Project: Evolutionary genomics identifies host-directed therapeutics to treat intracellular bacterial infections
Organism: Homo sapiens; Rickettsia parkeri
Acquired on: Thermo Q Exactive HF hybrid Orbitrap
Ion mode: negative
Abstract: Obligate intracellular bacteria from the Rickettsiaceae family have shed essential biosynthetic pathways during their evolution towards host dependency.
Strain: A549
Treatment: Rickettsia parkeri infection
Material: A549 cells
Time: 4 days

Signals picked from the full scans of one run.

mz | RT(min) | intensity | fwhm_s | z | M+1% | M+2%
982.717 | 8.20 | 5.3e5 | 6 | 1 | 61 | -
903.688 | 8.20 | 1.3e6 | 5 | 1 | 62 | 21
887.702 | 8.20 | 6.7e5 | 3 | - | - | -
914.725 | 8.21 | 9.6e5 | 8 | 1 | 55 | 10
960.745 | 8.21 | 7.3e5 | 6 | 1 | 69 | 22
808.624 | 8.21 | 4.7e5 | 6 | 1 | 63 | -
849.680 | 8.21 | 3.7e5 | 6 | - | - | -
917.739 | 8.21 | 3.2e5 | 5 | 1 | 57 | -
1222.841 | 8.22 | 2.6e5 | 6 | 1 | 74 | 35
956.693 | 8.22 | 2.5e5 | 7 | - | - | -
970.711 | 8.22 | 3.2e5 | 7 | - | - | -
874.691 | 8.23 | 1.4e6 | 7 | 1 | 74 | -
716.585 | 8.23 | 3.0e5 | 5 | - | - | -
509.352 | 8.24 | 2.4e5 | 35 | - | - | -
466.303 | 8.24 | 1.8e5 | 35 | - | - | -
709.650 | 8.25 | 3.8e5 | 6 | - | - | -
689.574 | 8.25 | 2.2e5 | 5 | - | - | -
1317.887 | 8.25 | 1.5e6 | 6 | 1 | 81 | 41
1063.797 | 8.25 | 4.1e5 | 12 | - | - | -
715.638 | 8.25 | 3.4e5 | 5 | 1 | 39 | -
858.703 | 8.25 | 3.0e5 | 8 | - | - | -
658.593 | 8.25 | 2.9e5 | 5 | 1 | 50 | 41
832.614 | 8.25 | 2.8e5 | 6 | 1 | 76 | 39
734.661 | 8.25 | 1.9e5 | 5 | - | - | -
708.608 | 8.26 | 7.4e5 | 5 | - | - | -
733.601 | 8.26 | 5.4e5 | 5 | 1 | 50 | -
719.585 | 8.26 | 4.3e5 | 5 | 1 | 42 | -
876.701 | 8.26 | 4.2e5 | 4 | - | - | -
986.760 | 8.26 | 2.9e5 | 7 | 1 | 66 | -
1339.870 | 8.26 | 2.8e5 | 7 | 1 | 88 | 53
736.577 | 8.26 | 2.7e5 | 6 | - | - | -
685.613 | 8.27 | 1.5e6 | 5 | 1 | 45 | 13
872.723 | 8.27 | 5.7e5 | 6 | - | - | -
808.605 | 8.27 | 2.8e5 | 4 | - | - | -
759.615 | 8.27 | 2.0e5 | 11 | - | - | -
756.662 | 8.28 | 3.8e5 | 7 | - | - | -
668.621 | 8.28 | 3.8e5 | 4 | 1 | 45 | -
683.640 | 8.28 | 2.5e5 | 6 | - | - | -
885.438 | 8.28 | 1.9e5 | 4 | - | - | -
689.622 | 8.29 | 9.4e5 | 5 | 1 | 46 | -
